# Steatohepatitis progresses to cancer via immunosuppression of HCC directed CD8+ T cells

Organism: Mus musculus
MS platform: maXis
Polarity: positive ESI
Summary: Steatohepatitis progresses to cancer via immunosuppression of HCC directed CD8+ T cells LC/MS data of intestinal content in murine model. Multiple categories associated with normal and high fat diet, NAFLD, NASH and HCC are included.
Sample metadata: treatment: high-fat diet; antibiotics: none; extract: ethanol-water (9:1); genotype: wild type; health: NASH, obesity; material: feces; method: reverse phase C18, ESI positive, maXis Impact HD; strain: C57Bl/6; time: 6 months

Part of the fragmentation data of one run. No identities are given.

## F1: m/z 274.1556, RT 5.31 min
#m/z | интенсивность (%)
83.0868 | 29
95.0889 | 31
97.9884 | 23
112.0797 | 33
115.9162 | 31
123.1154 | 22
129.0958 | 22
147.1215 | 23
154.9866 | 37
159.1176 | 32
163.1451 | 55
187.0957 | 37
193.1031 | 22
195.1370 | 50
196.1412 | 28
206.1206 | 22
215.1193 | 49
224.1254 | 70
229.1617 | 22
233.1324 | 100
235.1072 | 57
255.1224 | 23
255.1573 | 36
256.1553 | 23
259.1705 | 81
260.1245 | 22
263.1515 | 93
271.1423 | 22

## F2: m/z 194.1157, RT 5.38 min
#m/z | интенсивность (%)
98.9847 | 10
107.0704 | 6
133.0863 | 15
134.9976 | 5
135.0441 | 26
137.0601 | 4
149.0072 | 8
149.0989 | 8
151.9730 | 3
173.0165 | 5
176.1530 | 7
177.1152 | 9
188.9691 | 11
194.1146 | 100

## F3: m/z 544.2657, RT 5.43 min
#m/z | интенсивность (%)
86.0983 | 4
169.0169 | 4
178.9775 | 4
247.9223 | 6
256.9660 | 4
285.2100 | 4
319.2312 | 3
335.1810 | 5
368.9723 | 4
373.1702 | 5
383.3267 | 7
391.2191 | 4
432.2672 | 4
480.5011 | 4
481.2390 | 4
492.0658 | 4
497.7370 | 4
498.4904 | 21
499.0018 | 7
502.2300 | 5
506.2225 | 4
507.4871 | 6
507.9957 | 4
508.2373 | 4
519.5076 | 4
526.2596 | 10
542.2862 | 5
544.2694 | 100

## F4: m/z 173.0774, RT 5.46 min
#m/z | интенсивность (%)
85.0295 | 9
90.9489 | 5
107.9506 | 6
111.9333 | 3
114.0314 | 7
128.9830 | 5
129.9913 | 8
131.9208 | 4
132.0044 | 15
133.9334 | 6
150.0162 | 18
155.1047 | 6
171.0680 | 8
173.0768 | 100

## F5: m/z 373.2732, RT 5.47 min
#m/z | интенсивность (%)
136.0864 | 11
157.0990 | 11
159.1175 | 21
160.1136 | 15
165.0892 | 11
171.1158 | 12
181.1232 | 19
197.1298 | 17
213.1651 | 26
215.1372 | 13
227.1747 | 16
231.1096 | 11
237.1613 | 12
242.1983 | 11
244.1731 | 18
247.1818 | 13
259.1648 | 11
319.2209 | 15
331.6676 | 12
335.2477 | 14
353.2463 | 23
354.2429 | 26
355.2606 | 100
356.2609 | 21
357.2406 | 12
360.2731 | 11
371.1771 | 13
371.2570 | 60

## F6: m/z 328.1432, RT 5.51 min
#m/z | интенсивность (%)
84.0823 | 6
117.0690 | 7
167.1023 | 7
169.1068 | 7
179.1331 | 8
195.0915 | 11
201.0862 | 8
208.0994 | 26
215.1329 | 7
215.1778 | 8
216.1104 | 9
238.1112 | 9
239.9013 | 7
245.1173 | 13
245.1853 | 8
256.1293 | 8
259.1114 | 9
268.1187 | 49
269.0687 | 8
270.0029 | 7
275.1332 | 10
293.2163 | 8
298.1291 | 73
299.1288 | 6
302.1422 | 7
324.2218 | 7
326.2811 | 7
328.1402 | 100

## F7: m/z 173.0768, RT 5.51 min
#m/z | интенсивность (%)
78.9992 | 7
84.9573 | 10
100.0207 | 8
101.0124 | 11
102.0637 | 7
132.0033 | 30
148.9920 | 7
149.9605 | 6
150.0123 | 17
150.9654 | 5
156.1003 | 11
160.0107 | 7
167.0114 | 10
167.9426 | 7
171.0577 | 8
173.0789 | 100

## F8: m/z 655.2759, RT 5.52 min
#m/z | интенсивность (%)
123.0648 | 4
129.1006 | 5
251.8064 | 3
253.1318 | 3
361.0994 | 5
417.1393 | 4
461.0114 | 3
464.2140 | 4
464.2412 | 3
471.1318 | 3
478.2397 | 4
480.7365 | 3
484.5816 | 3
486.2598 | 3
491.2465 | 4
508.2211 | 3
523.2312 | 7
537.2474 | 5
538.2531 | 5
553.2962 | 4
557.6413 | 4
581.2526 | 4
587.6655 | 4
590.3851 | 4
596.2650 | 11
597.2613 | 5
652.9882 | 5
655.2748 | 100

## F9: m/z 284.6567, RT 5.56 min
#m/z | интенсивность (%)
119.0851 | 18
136.1199 | 17
155.0497 | 21
159.1048 | 13
159.9796 | 22
161.0184 | 15
191.0385 | 14
191.0864 | 17
204.0918 | 16
209.1299 | 13
210.1096 | 13
214.1169 | 31
217.1081 | 18
223.1159 | 77
232.1223 | 64
233.1415 | 13
240.1225 | 16
241.1281 | 81
244.1296 | 14
244.8360 | 17
253.1380 | 100
262.0941 | 14
262.1428 | 62
264.3133 | 14
273.1397 | 62
282.1489 | 17
282.9181 | 15
283.1195 | 14

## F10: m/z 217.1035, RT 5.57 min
#m/z | интенсивность (%)
127.0437 | 18
133.9256 | 7
156.1046 | 6
158.1551 | 14
189.0470 | 10
191.0850 | 9
193.1092 | 15
199.1046 | 11
199.1724 | 9
199.8523 | 9
213.0954 | 14
217.1050 | 100

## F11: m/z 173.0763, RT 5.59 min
#m/z | интенсивность (%)
128.0822 | 12
131.0842 | 8
132.0006 | 7
132.9354 | 11
144.9858 | 18
147.1348 | 9
150.0160 | 14
151.9762 | 7
155.9720 | 9
156.0931 | 5
173.0756 | 100

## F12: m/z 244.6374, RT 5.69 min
#m/z | интенсивность (%)
81.0713 | 6
82.0672 | 7
88.0774 | 6
92.0546 | 6
97.9674 | 5
109.1011 | 5
132.0929 | 5
135.0019 | 6
139.0038 | 6
144.0630 | 8
144.0953 | 9
168.1484 | 6
171.0282 | 6
177.0425 | 9
193.0893 | 5
196.0916 | 5
201.1985 | 7
202.1111 | 6
206.1115 | 10
206.8406 | 8
215.1229 | 10
221.0843 | 6
224.1241 | 63
225.1268 | 6
227.1290 | 6
233.1297 | 61
234.1304 | 17
242.1336 | 100

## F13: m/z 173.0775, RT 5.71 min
#m/z | интенсивность (%)
90.9473 | 10
121.0138 | 9
122.0213 | 15
128.9786 | 6
131.9235 | 9
132.0052 | 29
138.0405 | 10
147.9656 | 9
150.0112 | 28
151.0201 | 14
151.9384 | 9
155.9886 | 9
158.9844 | 10
173.0775 | 100

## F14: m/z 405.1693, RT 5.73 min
#m/z | интенсивность (%)
79.0516 | 8
81.0726 | 7
119.0847 | 7
142.0177 | 7
147.0456 | 7
173.1163 | 9
182.0764 | 9
213.0749 | 8
224.0968 | 8
233.1561 | 7
245.1581 | 7
261.1415 | 7
261.2163 | 7
285.1869 | 10
317.2972 | 10
322.9990 | 9
323.1945 | 46
324.2016 | 10
335.1918 | 8
341.2113 | 23
342.2073 | 12
354.1350 | 7
357.2728 | 8
382.1075 | 8
387.2562 | 7
403.2433 | 15
403.2811 | 11
405.1664 | 100

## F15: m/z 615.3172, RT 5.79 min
#m/z | интенсивность (%)
110.0719 | 12
137.0861 | 15
179.0870 | 13
188.0767 | 12
249.1217 | 12
279.2242 | 12
285.0139 | 17
313.1521 | 46
314.1529 | 18
325.1519 | 17
326.1422 | 12
338.6577 | 14
355.2228 | 15
374.1561 | 15
426.2322 | 12
432.8031 | 13
443.0529 | 12
453.2518 | 12
463.2133 | 14
489.0511 | 15
548.2938 | 16
554.2235 | 17
573.2393 | 15
585.2122 | 16
594.3869 | 20
612.3648 | 20
613.2947 | 31
615.3199 | 100

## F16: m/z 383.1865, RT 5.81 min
#m/z | интенсивность (%)
81.0718 | 10
99.0767 | 10
133.1003 | 14
158.0519 | 12
159.1181 | 15
160.1139 | 11
161.0610 | 12
165.0486 | 16
185.1271 | 11
189.1643 | 23
207.1412 | 14
215.1627 | 12
228.9946 | 16
229.1525 | 12
244.1662 | 13
276.0089 | 12
279.2124 | 11
301.2130 | 100
302.2210 | 26
319.2264 | 16
320.2308 | 12
323.1443 | 12
324.1404 | 13
327.1944 | 15
331.2162 | 12
365.2051 | 11
381.2004 | 13
381.2581 | 19

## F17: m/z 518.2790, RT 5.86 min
#m/z | интенсивность (%)
97.1013 | 5
123.0522 | 6
143.0495 | 6
213.1494 | 6
219.1478 | 6
233.0752 | 7
359.1571 | 7
359.1893 | 7
383.2135 | 6
389.1883 | 8
393.2219 | 6
395.2224 | 26
397.2264 | 5
413.2352 | 60
414.2412 | 15
421.2677 | 6
431.2441 | 88
432.2489 | 8
441.1418 | 6
449.2114 | 7
449.2565 | 100
450.2605 | 24
467.2695 | 19
477.1860 | 11
477.2569 | 27
478.2556 | 7
495.2654 | 26
516.2990 | 7

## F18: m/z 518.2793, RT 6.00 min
#m/z | интенсивность (%)
133.0981 | 8
147.0768 | 9
187.1431 | 8
218.0354 | 9
223.1684 | 8
271.1888 | 8
329.2694 | 8
391.1816 | 9
395.2265 | 30
399.3212 | 9
411.2150 | 10
413.2351 | 54
414.2346 | 16
431.2497 | 89
432.2492 | 12
447.2430 | 14
449.2578 | 38
450.2638 | 17
465.2578 | 12
467.2634 | 67
468.2731 | 22
475.3169 | 9
493.2460 | 11
495.2075 | 9
495.2613 | 100
496.2711 | 34
497.2664 | 18
499.0064 | 9

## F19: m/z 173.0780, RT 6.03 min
#m/z | интенсивность (%)
113.9598 | 7
126.1304 | 9
131.0819 | 10
131.9325 | 9
132.9875 | 11
139.1084 | 10
149.9393 | 17
151.0363 | 4
152.0492 | 9
173.0754 | 100

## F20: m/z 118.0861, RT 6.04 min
#m/z | интенсивность (%)
117.0729 | 18
117.9575 | 6
117.9774 | 5
118.0839 | 100
118.1215 | 8

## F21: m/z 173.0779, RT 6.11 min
#m/z | интенсивность (%)
97.9879 | 4
121.0081 | 7
127.0798 | 7
130.0592 | 5
131.0018 | 8
131.9302 | 12
132.0018 | 6
149.9422 | 5
150.0138 | 10
151.9364 | 8
161.0808 | 6
163.9729 | 8
173.0764 | 100

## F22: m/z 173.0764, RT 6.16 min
#m/z | интенсивность (%)
81.0666 | 9
119.0363 | 11
130.0256 | 13
131.9329 | 9
132.8868 | 10
149.9396 | 7
150.0175 | 9
156.0893 | 13
173.0771 | 100

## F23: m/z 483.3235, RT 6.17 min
#m/z | интенсивность (%)
81.0714 | 17
119.0754 | 14
123.0529 | 19
133.9270 | 18
137.1303 | 39
159.1141 | 19
161.0964 | 17
162.1100 | 14
167.1041 | 16
175.1344 | 15
178.0875 | 15
209.1489 | 19
224.1775 | 17
239.1634 | 25
279.2349 | 100
280.2346 | 24
282.2809 | 17
286.0095 | 18
305.2542 | 15
321.2054 | 15
353.2035 | 18
389.2649 | 15
444.1210 | 17
445.2227 | 19
452.3460 | 16
480.3818 | 20
481.3444 | 15
483.3196 | 68

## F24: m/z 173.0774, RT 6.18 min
#m/z | интенсивность (%)
104.0106 | 6
121.0058 | 8
131.9290 | 5
131.9456 | 6
132.0014 | 12
141.0469 | 10
150.9681 | 9
155.9698 | 5
156.9269 | 5
167.9735 | 3
173.0769 | 100

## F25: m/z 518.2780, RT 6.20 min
#m/z | интенсивность (%)
169.0190 | 3
213.0729 | 3
231.0691 | 3
317.1455 | 3
333.1537 | 4
369.2413 | 3
385.1838 | 3
395.2218 | 23
396.2298 | 7
413.2375 | 60
414.2354 | 9
431.2431 | 47
432.2468 | 18
435.2385 | 4
447.2405 | 4
448.2630 | 3
449.2589 | 30
450.2573 | 12
467.2675 | 51
468.2666 | 17
485.2890 | 3
495.1815 | 3
495.2615 | 100
496.2615 | 26
497.2729 | 4
498.2773 | 5
507.9992 | 6
513.2908 | 5

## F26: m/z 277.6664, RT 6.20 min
#m/z | интенсивность (%)
83.0873 | 23
91.0529 | 16
136.0029 | 18
149.0277 | 15
154.9735 | 15
159.0465 | 17
170.0828 | 16
172.0946 | 22
181.0764 | 15
189.0889 | 18
199.0664 | 16
203.1851 | 26
224.1151 | 18
225.1309 | 100
228.1338 | 18
234.1421 | 19
237.1155 | 36
237.1409 | 90
238.1436 | 20
245.1347 | 26
248.1460 | 35
253.1067 | 19
254.1360 | 17
257.1491 | 16
258.1441 | 16
259.1544 | 15
263.2253 | 17
266.1594 | 59

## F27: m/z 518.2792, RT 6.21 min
#m/z | интенсивность (%)
131.0860 | 2
171.9758 | 2
265.7056 | 3
279.2442 | 2
319.6719 | 3
357.2698 | 2
377.2171 | 3
391.8224 | 2
395.2263 | 11
396.2270 | 6
413.2368 | 31
414.2354 | 5
429.2389 | 3
430.2062 | 3
431.2458 | 31
432.2461 | 10
449.2554 | 22
450.2674 | 11
467.2682 | 22
468.2712 | 6
477.2516 | 8
493.2482 | 3
495.2613 | 100
496.2637 | 30
497.2618 | 6
498.4909 | 2
507.4992 | 5
513.2727 | 5

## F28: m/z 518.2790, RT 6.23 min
#m/z | интенсивность (%)
116.0744 | 5
289.2123 | 6
314.6638 | 8
343.0464 | 6
393.0590 | 6
395.2226 | 25
396.2319 | 7
413.2341 | 34
414.2388 | 19
431.2492 | 24
432.2476 | 10
445.2451 | 7
449.2532 | 38
450.2612 | 7
451.2571 | 7
465.2639 | 6
466.2573 | 9
467.2707 | 40
468.2791 | 13
477.2412 | 8
478.2503 | 5
485.2777 | 6
485.3049 | 6
495.2581 | 100
496.2740 | 15
498.4981 | 7
503.3190 | 6
513.2720 | 8

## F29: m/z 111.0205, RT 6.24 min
#m/z | интенсивность (%)
78.0009 | 100
79.0172 | 21
83.9957 | 30
87.0032 | 86
88.0236 | 100
91.0089 | 55
97.0085 | 32
98.0069 | 32
100.0095 | 30
109.0194 | 83

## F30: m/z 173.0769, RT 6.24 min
#m/z | интенсивность (%)
106.0242 | 7
115.0458 | 3
130.0606 | 9
131.9300 | 29
132.0020 | 15
137.9644 | 7
143.9763 | 4
150.0117 | 6
151.9366 | 5
163.9718 | 9
168.0234 | 3
173.0767 | 100
